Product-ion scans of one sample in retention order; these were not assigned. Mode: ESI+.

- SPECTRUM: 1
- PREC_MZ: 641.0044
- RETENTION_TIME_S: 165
MZ,RelativeIntensity
329.179,4
371.154,4
393.969,4
455.986,5
517.994,5
540.006,4
562.016,5
582.009,10
602.023,100
603.026,12
604.024,9
622.037,6
637.979,4
641.007,13

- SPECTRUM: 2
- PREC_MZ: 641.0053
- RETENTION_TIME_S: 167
MZ,RelativeIntensity
238.965,5
319.999,4
355.879,4
478.986,4
518.013,6
539.998,6
582.022,5
582.257,3
583.264,5
602.024,100
603.037,9
604.018,4
619.946,4
641.015,12

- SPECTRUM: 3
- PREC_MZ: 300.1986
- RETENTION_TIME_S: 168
MZ,RelativeIntensity
102.096,10
115.041,10
123.120,32
143.099,10
145.053,24
159.068,13
202.109,100
203.107,12
209.132,10
216.125,81
217.127,30
227.139,20
228.141,9
245.149,38

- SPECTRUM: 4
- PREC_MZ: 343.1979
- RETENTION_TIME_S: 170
MZ,RelativeIntensity
102.095,4
123.119,12
140.145,6
145.055,18
200.188,4
202.110,100
203.111,9
225.043,4
228.120,7
245.157,4
260.163,4
262.097,4
324.215,6
331.216,4

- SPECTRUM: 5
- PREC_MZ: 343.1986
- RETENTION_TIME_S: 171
MZ,RelativeIntensity
95.091,5
102.097,7
110.985,7
123.120,17
131.092,5
143.092,7
144.069,6
145.051,21
199.178,9
202.110,100
203.111,11
228.120,5
245.162,7
324.220,7

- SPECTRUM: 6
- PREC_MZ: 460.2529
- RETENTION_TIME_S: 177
MZ,RelativeIntensity
98.078,8
102.097,13
120.084,9
123.122,20
128.108,7
159.066,15
189.074,13
196.040,7
216.123,72
217.123,14
239.089,8
246.134,100
247.142,12
360.163,13

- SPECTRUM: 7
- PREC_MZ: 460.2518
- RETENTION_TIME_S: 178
MZ,RelativeIntensity
101.027,8
102.099,6
115.043,10
123.119,10
130.055,10
171.117,8
189.076,14
216.120,20
221.085,8
246.084,7
246.135,100
247.128,8
267.153,6
272.149,9

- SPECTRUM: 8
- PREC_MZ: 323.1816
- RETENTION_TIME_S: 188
MZ,RelativeIntensity
114.131,4
142.085,4
162.133,4
165.054,4
198.141,4
201.039,5
216.123,7
233.126,4
259.127,11
270.067,5
286.161,4
303.116,6
321.127,100
323.180,24

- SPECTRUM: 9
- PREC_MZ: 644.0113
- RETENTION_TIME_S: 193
MZ,RelativeIntensity
113.077,6
120.984,8
164.934,6
225.019,6
321.129,10
351.951,7
455.985,7
477.974,7
538.008,8
582.012,8
602.023,68
603.025,13
641.504,7
644.011,100

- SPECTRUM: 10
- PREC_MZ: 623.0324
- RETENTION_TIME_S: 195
MZ,RelativeIntensity
289.944,7
331.954,12
351.959,10
393.971,22
413.977,14
415.972,13
455.987,21
457.984,6
475.995,20
477.989,35
540.006,100
541.010,12
558.016,34
623.032,87

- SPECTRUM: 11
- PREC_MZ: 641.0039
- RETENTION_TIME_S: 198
MZ,RelativeIntensity
203.064,8
304.126,8
321.068,8
340.980,8
355.106,8
425.128,9
464.208,9
470.084,8
480.110,12
481.248,8
551.168,17
602.019,100
603.015,23
640.999,8

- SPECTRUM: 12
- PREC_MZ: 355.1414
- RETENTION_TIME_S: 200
MZ,RelativeIntensity
97.004,4
187.068,5
189.081,13
197.051,10
205.076,7
207.092,63
215.059,18
216.065,5
216.124,5
225.102,5
233.071,100
234.073,8
251.082,35
256.085,5

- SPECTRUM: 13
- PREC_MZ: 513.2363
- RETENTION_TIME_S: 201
MZ,RelativeIntensity
189.082,3
197.051,7
207.095,6
215.060,19
216.065,2
233.071,100
234.072,6
235.074,3
251.080,38
252.084,4
355.142,20
356.147,4
373.152,24
374.152,4

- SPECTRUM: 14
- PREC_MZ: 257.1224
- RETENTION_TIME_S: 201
MZ,RelativeIntensity
102.098,43
123.120,20
141.094,49
145.054,20
189.086,14
196.086,9
197.054,15
202.106,51
205.080,14
207.091,72
215.060,23
233.070,100
234.075,9
251.081,29

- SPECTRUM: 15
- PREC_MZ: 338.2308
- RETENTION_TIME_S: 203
MZ,RelativeIntensity
100.117,100
101.119,10
114.096,14
120.086,44
143.094,11
175.121,39
181.088,12
227.174,15
233.165,72
234.166,12
247.183,14
261.157,23
271.176,18
288.204,19

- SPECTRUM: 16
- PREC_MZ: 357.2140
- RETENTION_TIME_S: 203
MZ,RelativeIntensity
99.049,8
115.042,10
123.122,19
145.054,11
159.068,22
176.097,10
202.108,73
203.113,7
216.124,100
217.131,9
227.140,6
233.071,20
242.145,10
324.215,9

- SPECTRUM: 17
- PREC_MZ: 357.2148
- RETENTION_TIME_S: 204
MZ,RelativeIntensity
99.049,11
114.134,15
123.122,34
143.097,8
145.051,21
159.069,31
202.108,57
203.119,9
216.124,100
217.129,14
233.074,19
242.140,9
245.147,25
324.211,8

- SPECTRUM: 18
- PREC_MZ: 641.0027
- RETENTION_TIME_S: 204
MZ,RelativeIntensity
136.062,6
203.023,6
218.120,6
263.125,7
320.265,6
329.101,6
351.945,5
399.161,6
439.921,6
518.005,8
540.010,6
582.006,7
602.027,100
603.039,8

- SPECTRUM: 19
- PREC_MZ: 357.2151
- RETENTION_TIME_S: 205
MZ,RelativeIntensity
99.047,7
114.132,6
115.044,6
143.097,5
146.053,4
159.068,25
176.095,6
202.110,60
216.125,100
233.072,7
242.144,5
245.153,12
284.187,6
341.243,5

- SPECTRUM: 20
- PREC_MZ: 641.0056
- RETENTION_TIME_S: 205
MZ,RelativeIntensity
181.085,6
291.938,6
294.155,6
501.980,6
519.061,6
540.021,7
562.027,7
578.061,6
582.010,11
582.395,6
602.022,100
603.020,19
619.947,6
641.003,17

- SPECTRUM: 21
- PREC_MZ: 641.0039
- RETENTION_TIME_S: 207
MZ,RelativeIntensity
213.123,8
243.053,4
257.116,6
287.102,5
326.945,5
370.192,6
395.256,5
538.003,5
539.993,5
562.010,6
582.027,7
602.019,100
603.044,7
637.986,5

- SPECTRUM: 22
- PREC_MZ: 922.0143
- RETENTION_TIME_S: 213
MZ,RelativeIntensity
126.061,5
203.070,4
245.093,2
302.103,11
303.105,6
305.118,2
336.078,3
390.160,2
406.074,2
429.200,2
492.148,2
622.050,3
704.144,2
922.014,100

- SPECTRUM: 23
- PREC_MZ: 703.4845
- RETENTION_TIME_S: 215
MZ,RelativeIntensity
114.133,68
115.133,9
175.119,19
261.199,17
289.187,23
302.224,10
402.273,52
529.378,40
530.381,12
602.021,24
644.013,80
645.018,8
685.975,10
703.484,100

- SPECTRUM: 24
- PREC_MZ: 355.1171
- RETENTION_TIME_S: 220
MZ,RelativeIntensity
100.118,12
114.132,53
120.084,17
179.088,14
207.077,13
239.071,100
240.075,11
249.089,27
263.074,10
266.057,19
281.080,37
282.083,11
308.106,14
309.107,11

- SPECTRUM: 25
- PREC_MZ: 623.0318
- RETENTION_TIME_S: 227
MZ,RelativeIntensity
289.944,7
331.954,14
351.960,10
393.970,22
413.977,16
415.971,14
455.987,20
457.981,7
475.994,23
477.989,43
540.006,100
541.009,14
558.017,32
623.032,97

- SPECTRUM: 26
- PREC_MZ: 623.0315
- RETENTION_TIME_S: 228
MZ,RelativeIntensity
289.943,6
331.953,11
351.959,8
393.970,20
413.975,13
415.972,12
455.986,19
457.983,6
475.993,22
477.988,37
540.005,100
541.008,11
558.015,33
623.032,87

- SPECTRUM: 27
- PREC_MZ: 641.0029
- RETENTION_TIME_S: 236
MZ,RelativeIntensity
171.101,6
190.929,6
304.994,8
373.142,6
452.910,6
519.012,6
538.026,6
540.011,10
582.013,7
602.018,100
603.038,22
619.979,6
639.082,8
641.002,21

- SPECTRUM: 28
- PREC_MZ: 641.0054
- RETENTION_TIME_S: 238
MZ,RelativeIntensity
184.077,7
304.071,7
306.145,6
412.979,6
517.995,10
539.993,8
544.866,6
582.027,11
602.021,100
603.031,12
604.011,8
622.023,7
639.156,7
641.006,9

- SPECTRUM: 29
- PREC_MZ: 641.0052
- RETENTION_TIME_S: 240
MZ,RelativeIntensity
229.137,6
302.068,5
359.178,5
393.963,6
472.188,8
480.251,5
481.974,7
518.003,6
539.996,8
582.031,12
602.022,100
603.031,17
604.029,9
641.003,10

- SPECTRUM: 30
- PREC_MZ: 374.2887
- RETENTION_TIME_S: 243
MZ,RelativeIntensity
111.084,19
144.107,27
145.106,9
177.165,16
195.175,35
202.100,15
248.090,8
254.986,8
263.133,8
287.941,7
297.206,56
331.948,7
338.948,7
374.291,100

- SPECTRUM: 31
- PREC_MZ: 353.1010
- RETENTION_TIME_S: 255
MZ,RelativeIntensity
111.085,4
164.927,4
167.080,6
195.080,10
196.085,4
223.077,47
224.079,15
251.068,26
252.063,9
261.108,10
265.084,4
279.064,100
280.067,12
353.097,5

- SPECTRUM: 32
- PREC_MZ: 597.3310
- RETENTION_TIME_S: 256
MZ,RelativeIntensity
207.085,3
225.080,7
231.095,3
243.090,14
261.102,100
262.104,11
263.104,3
279.109,11
284.109,3
309.087,3
411.204,33
412.217,6
429.213,12
453.280,5

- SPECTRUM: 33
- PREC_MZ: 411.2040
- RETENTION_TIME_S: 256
MZ,RelativeIntensity
149.066,4
183.075,4
189.079,11
201.077,4
207.090,13
219.091,7
225.085,6
233.088,3
243.090,19
261.101,100
262.107,11
279.113,11
349.236,4
411.208,4

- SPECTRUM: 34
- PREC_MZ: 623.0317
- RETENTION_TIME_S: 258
MZ,RelativeIntensity
289.942,6
331.953,11
351.958,9
393.969,21
413.975,15
415.972,15
455.986,21
457.984,6
475.992,22
477.989,39
540.005,100
541.008,11
558.015,34
623.032,87

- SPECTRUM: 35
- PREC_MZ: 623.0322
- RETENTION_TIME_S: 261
MZ,RelativeIntensity
289.944,6
331.953,10
351.958,8
393.968,20
413.976,13
415.971,12
455.986,18
457.982,5
475.992,19
477.988,35
540.005,98
541.008,12
558.016,31
623.031,100

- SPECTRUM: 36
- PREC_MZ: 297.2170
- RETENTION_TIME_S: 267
MZ,RelativeIntensity
99.049,4
103.100,5
126.059,4
143.074,5
145.054,9
150.130,8
159.067,5
178.123,19
179.133,4
195.152,100
196.155,11
203.116,5
257.247,6
279.205,7

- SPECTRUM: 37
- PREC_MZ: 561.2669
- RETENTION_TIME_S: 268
MZ,RelativeIntensity
133.107,10
171.117,9
175.080,19
189.124,18
201.158,11
203.071,100
214.119,26
217.124,19
221.082,30
234.112,34
245.113,24
246.120,12
263.130,14
327.192,12

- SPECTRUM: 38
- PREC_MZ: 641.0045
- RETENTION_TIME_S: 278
MZ,RelativeIntensity
124.006,10
184.071,10
216.966,12
235.051,11
293.210,11
331.210,15
351.014,11
388.988,10
393.988,13
568.177,10
588.279,10
602.023,100
603.040,27
640.999,23

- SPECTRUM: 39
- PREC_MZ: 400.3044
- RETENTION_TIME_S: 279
MZ,RelativeIntensity
95.091,15
96.097,5
97.106,7
109.106,38
111.123,8
123.121,31
137.135,9
144.106,37
193.197,80
194.200,18
211.206,100
212.210,18
257.210,10
400.304,96

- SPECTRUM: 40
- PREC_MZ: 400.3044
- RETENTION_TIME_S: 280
MZ,RelativeIntensity
109.104,19
119.090,16
123.121,19
133.973,29
137.141,10
144.101,34
193.195,85
194.200,10
211.207,100
212.213,9
239.203,10
325.249,10
397.961,11
400.302,91

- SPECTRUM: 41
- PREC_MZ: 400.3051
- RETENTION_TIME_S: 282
MZ,RelativeIntensity
109.107,22
111.125,7
133.973,9
137.134,23
144.103,11
145.051,6
193.197,43
211.209,100
212.209,20
234.115,9
235.098,6
257.209,6
341.237,7
400.303,65

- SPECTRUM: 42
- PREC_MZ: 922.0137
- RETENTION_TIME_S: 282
MZ,RelativeIntensity
104.113,3
127.093,3
163.079,3
198.922,4
255.057,3
301.073,6
305.170,38
306.184,3
331.184,3
580.125,3
644.009,6
657.986,3
789.990,5
922.014,100

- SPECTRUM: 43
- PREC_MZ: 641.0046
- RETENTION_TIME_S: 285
MZ,RelativeIntensity
121.066,11
134.132,12
248.978,13
249.071,10
276.994,11
413.107,10
477.983,14
540.019,11
580.261,9
581.974,11
602.022,100
603.012,10
639.256,13
641.006,22

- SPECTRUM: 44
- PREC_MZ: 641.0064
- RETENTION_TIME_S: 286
MZ,RelativeIntensity
222.990,9
326.779,8
401.140,9
518.011,9
556.790,10
582.032,11
583.187,9
597.264,8
601.960,10
602.020,100
603.021,19
637.977,9
639.264,11
641.008,21

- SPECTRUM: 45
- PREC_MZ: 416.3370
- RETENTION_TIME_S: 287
MZ,RelativeIntensity
97.108,30
111.087,13
143.090,8
144.108,18
149.026,9
171.136,10
207.054,8
219.208,13
237.220,18
255.163,9
269.175,22
331.216,7
339.252,60
416.335,100

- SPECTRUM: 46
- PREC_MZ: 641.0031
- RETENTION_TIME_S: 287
MZ,RelativeIntensity
165.090,6
184.084,7
310.137,6
341.738,6
353.130,7
354.030,7
368.990,6
384.119,6
528.866,5
582.025,6
602.023,100
603.040,8
611.036,5
624.114,6

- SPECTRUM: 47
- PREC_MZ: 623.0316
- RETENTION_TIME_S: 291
MZ,RelativeIntensity
289.943,6
331.954,11
351.961,8
393.970,22
413.977,15
415.972,14
455.986,19
457.985,6
475.994,22
477.989,38
540.006,97
541.007,12
558.016,32
623.033,100

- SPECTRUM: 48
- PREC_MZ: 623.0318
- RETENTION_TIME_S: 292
MZ,RelativeIntensity
289.943,9
331.953,13
351.958,9
393.970,24
413.976,14
415.972,17
455.987,20
457.983,7
475.993,25
477.989,39
540.005,100
541.010,11
558.017,37
623.032,100

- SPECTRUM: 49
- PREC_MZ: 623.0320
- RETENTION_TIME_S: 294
MZ,RelativeIntensity
289.943,7
331.953,14
351.960,9
393.971,24
413.976,15
415.971,13
455.986,20
457.984,8
475.992,23
477.990,41
540.006,100
541.008,14
558.016,36
623.031,97

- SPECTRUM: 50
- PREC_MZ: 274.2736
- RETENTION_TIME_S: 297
MZ,RelativeIntensity
102.099,4
106.092,3
145.048,4
148.943,2
156.099,2
179.112,3
187.030,2
212.244,3
230.254,4
233.071,2
253.069,2
256.261,22
257.267,8
274.273,100

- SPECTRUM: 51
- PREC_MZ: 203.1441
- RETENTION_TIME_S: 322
MZ,RelativeIntensity
103.059,20
105.073,20
107.054,39
117.072,7
131.053,27
132.056,7
133.068,100
134.074,16
145.066,30
146.069,13
158.075,20
166.091,11
171.128,8
175.110,8

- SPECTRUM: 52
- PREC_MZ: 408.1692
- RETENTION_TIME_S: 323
MZ,RelativeIntensity
121.032,27
149.062,100
150.066,8
167.073,12
195.103,6
217.084,9
241.041,7
259.050,45
260.053,4
269.069,6
287.080,21
297.100,13
315.111,46
316.116,6

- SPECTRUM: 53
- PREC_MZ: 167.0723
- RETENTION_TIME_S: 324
MZ,RelativeIntensity
95.055,44
96.060,5
111.048,10
121.033,100
122.034,9
123.049,4
139.042,3
149.065,14
150.069,3
151.077,3

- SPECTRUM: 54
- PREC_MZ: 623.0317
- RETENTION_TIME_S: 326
MZ,RelativeIntensity
289.943,7
331.954,11
351.959,9
393.971,21
413.977,14
415.972,14
455.986,20
457.984,6
475.994,22
477.989,40
540.006,100
541.008,11
558.017,32
623.032,97

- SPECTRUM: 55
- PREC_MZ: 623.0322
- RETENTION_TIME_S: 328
MZ,RelativeIntensity
289.943,10
331.954,12
351.960,10
393.969,24
413.975,14
415.972,16
455.988,20
457.982,6
475.993,23
477.988,38
540.005,100
541.007,13
558.016,36
623.031,96

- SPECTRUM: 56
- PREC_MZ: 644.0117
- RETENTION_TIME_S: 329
MZ,RelativeIntensity
142.953,6
151.082,4
249.154,4
268.987,6
283.023,6
286.991,100
304.998,11
328.031,4
437.189,7
461.205,5
480.212,4
602.025,10
641.275,14
642.282,9

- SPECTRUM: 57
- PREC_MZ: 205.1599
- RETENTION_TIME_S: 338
MZ,RelativeIntensity
103.058,2
105.073,5
107.055,100
108.056,8
121.068,12
122.076,4
135.083,20
136.085,2
149.102,4
163.114,4
165.123,3
203.112,3

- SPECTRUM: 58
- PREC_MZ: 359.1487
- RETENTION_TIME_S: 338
MZ,RelativeIntensity
105.039,24
107.054,6
149.063,100
149.094,5
150.069,5
153.038,7
159.059,4
160.076,5
188.074,10
189.105,4
217.098,45
218.105,22
245.095,12
246.100,11

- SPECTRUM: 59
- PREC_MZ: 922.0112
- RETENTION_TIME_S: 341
MZ,RelativeIntensity
205.982,5
221.135,5
235.140,4
271.148,5
273.146,5
622.032,4
653.181,5
672.522,4
675.441,4
705.326,4
763.304,5
790.032,4
791.023,4
922.013,100

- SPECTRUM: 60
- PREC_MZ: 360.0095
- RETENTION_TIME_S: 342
MZ,RelativeIntensity
144.062,7
149.061,19
153.163,9
184.070,11
188.004,6
203.121,8
217.103,16
245.147,6
298.149,7
301.176,100
302.173,12
335.153,25
335.185,7
353.166,29

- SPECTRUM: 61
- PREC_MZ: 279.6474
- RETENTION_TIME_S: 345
MZ,RelativeIntensity
112.995,4
125.003,16
149.019,7
167.026,6
172.958,4
181.028,20
184.074,100
198.970,4
216.977,21
217.076,4
228.980,7
240.098,46
241.098,4
258.039,4

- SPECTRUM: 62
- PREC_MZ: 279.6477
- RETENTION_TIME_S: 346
MZ,RelativeIntensity
107.093,15
108.092,8
112.994,12
125.005,16
147.048,16
181.027,35
184.075,100
202.106,17
216.984,9
228.983,10
240.102,65
241.113,14
258.040,11
259.037,8

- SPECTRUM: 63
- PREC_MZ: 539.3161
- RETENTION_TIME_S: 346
MZ,RelativeIntensity
104.114,12
146.984,100
184.073,16
214.118,14
240.102,13
242.115,45
299.119,10
337.274,71
355.197,17
359.261,13
483.248,83
536.606,15
537.611,14
539.317,9

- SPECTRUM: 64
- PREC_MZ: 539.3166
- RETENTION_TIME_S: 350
MZ,RelativeIntensity
104.112,43
146.987,12
184.076,4
228.131,3
256.129,22
337.272,14
355.198,12
356.199,3
439.222,4
473.193,8
483.247,100
484.249,13
502.331,5
536.613,3

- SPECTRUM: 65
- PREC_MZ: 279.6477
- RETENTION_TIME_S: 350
MZ,RelativeIntensity
95.093,8
104.113,26
112.994,8
131.004,16
149.023,19
154.950,9
167.027,11
184.074,100
185.079,16
190.965,16
210.967,12
216.981,19
240.099,12
246.987,12

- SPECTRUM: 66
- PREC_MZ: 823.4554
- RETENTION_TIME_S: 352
MZ,RelativeIntensity
185.091,6
256.135,5
257.114,15
271.127,78
272.127,12
284.161,20
285.163,7
342.199,10
369.212,24
370.194,100
371.199,14
384.217,8
455.247,38
456.256,9

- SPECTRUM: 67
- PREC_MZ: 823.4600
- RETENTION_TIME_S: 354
MZ,RelativeIntensity
102.060,10
257.113,89
258.118,9
270.143,45
271.130,31
284.160,18
313.185,9
342.207,12
369.214,56
370.198,100
371.202,14
454.265,25
455.250,37
456.249,7

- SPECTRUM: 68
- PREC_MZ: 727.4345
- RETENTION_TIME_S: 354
MZ,RelativeIntensity
201.162,50
215.176,28
257.114,96
258.119,17
270.144,19
271.132,18
356.179,54
369.217,30
370.198,100
371.198,17
441.233,30
455.248,67
631.410,49
645.437,20

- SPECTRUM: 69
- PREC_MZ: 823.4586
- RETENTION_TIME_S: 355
MZ,RelativeIntensity
128.074,8
257.114,100
258.117,16
270.146,11
284.163,12
285.165,3
342.203,16
343.204,3
369.214,20
370.197,100
371.199,17
454.265,4
455.249,59
456.249,11

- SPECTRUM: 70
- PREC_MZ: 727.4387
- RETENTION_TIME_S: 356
MZ,RelativeIntensity
201.162,44
257.113,98
270.144,20
284.160,14
342.201,14
356.180,15
369.211,24
370.198,100
371.199,21
409.279,21
455.249,94
456.250,21
631.415,56
632.418,21

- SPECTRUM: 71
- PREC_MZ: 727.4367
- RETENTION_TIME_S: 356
MZ,RelativeIntensity
128.073,15
201.161,43
257.112,95
258.118,12
270.145,25
342.200,15
369.213,32
370.197,100
371.199,19
383.230,11
455.250,73
456.248,21
631.416,49
632.423,17

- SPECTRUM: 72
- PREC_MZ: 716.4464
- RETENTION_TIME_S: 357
MZ,RelativeIntensity
201.161,29
257.113,94
258.118,13
284.161,28
324.228,21
342.201,18
369.211,60
370.197,100
371.204,16
409.280,41
410.281,12
455.249,61
456.251,13
692.437,15

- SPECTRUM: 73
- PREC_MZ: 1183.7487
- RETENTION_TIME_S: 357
MZ,RelativeIntensity
157.131,3
250.068,3
318.851,3
360.191,4
499.210,3
531.261,4
567.350,4
574.347,3
600.366,3
641.354,4
642.379,3
686.323,4
1024.522,3
1183.748,100

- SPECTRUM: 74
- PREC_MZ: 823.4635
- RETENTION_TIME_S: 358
MZ,RelativeIntensity
101.074,4
128.074,9
256.130,96
257.123,16
266.155,4
284.158,10
341.212,5
342.210,6
369.213,100
370.212,23
371.198,4
371.222,4
454.268,44
455.263,18

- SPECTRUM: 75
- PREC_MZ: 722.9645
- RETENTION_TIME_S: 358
MZ,RelativeIntensity
211.146,7
215.176,20
256.130,75
257.133,10
284.160,13
324.227,23
341.214,10
369.213,100
370.214,22
409.279,35
410.285,11
454.264,51
455.264,15
692.431,10

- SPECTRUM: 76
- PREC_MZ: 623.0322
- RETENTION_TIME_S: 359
MZ,RelativeIntensity
324.228,7
331.954,12
351.958,8
393.969,21
413.976,14
415.973,12
455.988,21
457.982,7
475.992,22
477.989,36
540.007,100
541.010,12
558.016,33
623.032,88

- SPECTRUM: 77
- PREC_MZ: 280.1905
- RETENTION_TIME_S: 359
MZ,RelativeIntensity
109.068,2
109.104,3
150.096,4
152.112,4
194.082,3
195.088,10
224.129,100
225.131,12
280.190,45

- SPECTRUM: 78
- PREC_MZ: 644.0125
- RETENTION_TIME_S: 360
MZ,RelativeIntensity
152.072,13
184.075,37
188.093,31
189.094,10
206.102,9
220.040,17
294.071,9
326.819,8
339.289,100
340.290,31
496.318,9
496.349,8
540.301,27
644.005,19

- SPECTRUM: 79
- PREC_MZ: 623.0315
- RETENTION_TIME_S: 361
MZ,RelativeIntensity
211.145,12
289.943,8
324.228,11
331.952,8
393.969,21
413.977,13
415.970,12
455.987,17
475.993,22
477.988,37
540.005,100
541.009,12
558.017,29
623.032,91

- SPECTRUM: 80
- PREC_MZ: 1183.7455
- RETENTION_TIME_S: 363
MZ,RelativeIntensity
184.074,1
522.354,2
544.339,2
545.341,1
1183.749,100

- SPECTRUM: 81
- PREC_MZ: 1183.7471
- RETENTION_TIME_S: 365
MZ,RelativeIntensity
104.114,6
146.988,3
184.074,16
485.258,8
487.269,3
522.349,9
523.357,4
544.337,29
545.350,6
546.346,5
567.355,3
1065.703,3
1181.730,4
1183.746,100

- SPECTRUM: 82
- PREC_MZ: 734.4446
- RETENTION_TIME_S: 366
MZ,RelativeIntensity
215.176,40
257.113,100
270.144,36
342.200,17
369.212,24
370.196,93
371.201,19
383.230,22
384.227,22
455.248,76
456.254,20
468.277,16
645.433,45
646.434,16

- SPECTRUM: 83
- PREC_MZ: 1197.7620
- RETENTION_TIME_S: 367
MZ,RelativeIntensity
184.078,1
339.289,2
462.305,1
480.306,4
481.307,1
502.291,1
503.284,1
522.367,1
524.272,1
1195.750,1
1197.764,100

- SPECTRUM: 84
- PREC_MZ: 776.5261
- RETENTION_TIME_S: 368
MZ,RelativeIntensity
102.061,4
184.075,8
185.081,3
197.128,3
221.098,3
235.124,3
270.145,5
336.219,3
339.291,6
440.247,3
465.297,3
475.209,6
774.517,13
776.534,100

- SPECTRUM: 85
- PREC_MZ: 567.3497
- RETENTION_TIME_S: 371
MZ,RelativeIntensity
101.078,29
114.099,5
142.089,35
159.121,6
214.155,10
242.148,19
270.145,100
271.151,23
341.217,7
383.226,25
385.233,5
564.592,5
564.638,7
565.645,7

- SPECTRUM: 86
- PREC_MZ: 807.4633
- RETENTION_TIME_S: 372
MZ,RelativeIntensity
128.074,7
169.101,6
257.113,100
258.117,14
268.167,21
270.147,7
271.126,5
342.200,16
353.218,12
369.215,12
370.196,90
371.201,18
455.250,52
456.251,11

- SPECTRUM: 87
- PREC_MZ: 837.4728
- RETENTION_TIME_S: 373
MZ,RelativeIntensity
142.089,10
257.112,4
266.149,4
271.129,100
272.133,13
284.161,16
328.183,4
356.217,12
369.211,15
370.205,4
384.212,75
385.215,16
469.264,53
470.268,12

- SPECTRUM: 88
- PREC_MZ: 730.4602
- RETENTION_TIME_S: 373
MZ,RelativeIntensity
211.146,15
215.176,35
271.129,100
272.132,14
284.160,24
324.228,40
369.212,61
384.212,99
385.215,21
409.280,63
410.283,17
469.265,83
470.267,21
692.432,14

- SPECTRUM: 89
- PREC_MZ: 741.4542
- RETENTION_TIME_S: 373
MZ,RelativeIntensity
142.088,8
215.176,58
216.181,10
271.129,97
272.133,14
356.218,14
369.213,15
370.199,7
384.212,99
385.214,22
469.265,100
470.269,24
645.431,54
646.434,24

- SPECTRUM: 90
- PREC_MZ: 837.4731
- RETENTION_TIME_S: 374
MZ,RelativeIntensity
102.056,4
142.090,11
257.113,8
271.128,100
272.134,8
284.163,12
328.187,5
356.217,14
369.214,7
370.201,11
384.211,83
385.210,11
469.266,42
470.273,9

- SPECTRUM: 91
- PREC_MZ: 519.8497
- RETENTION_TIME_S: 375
MZ,RelativeIntensity
118.127,18
184.075,28
184.172,26
212.166,73
269.186,100
270.189,16
271.140,17
271.178,13
299.172,37
340.259,24
356.192,25
368.253,50
384.223,14
453.305,16

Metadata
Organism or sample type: Trachymyrmex septentrionalis
Acquired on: impact
Sample: material: ant; extract: dichloromethane-methanol 2:1; treatment: Trichoderma sp. JKS1879
Data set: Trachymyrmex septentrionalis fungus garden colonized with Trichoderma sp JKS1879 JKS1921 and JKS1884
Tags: Fungus garden, Trichoderma
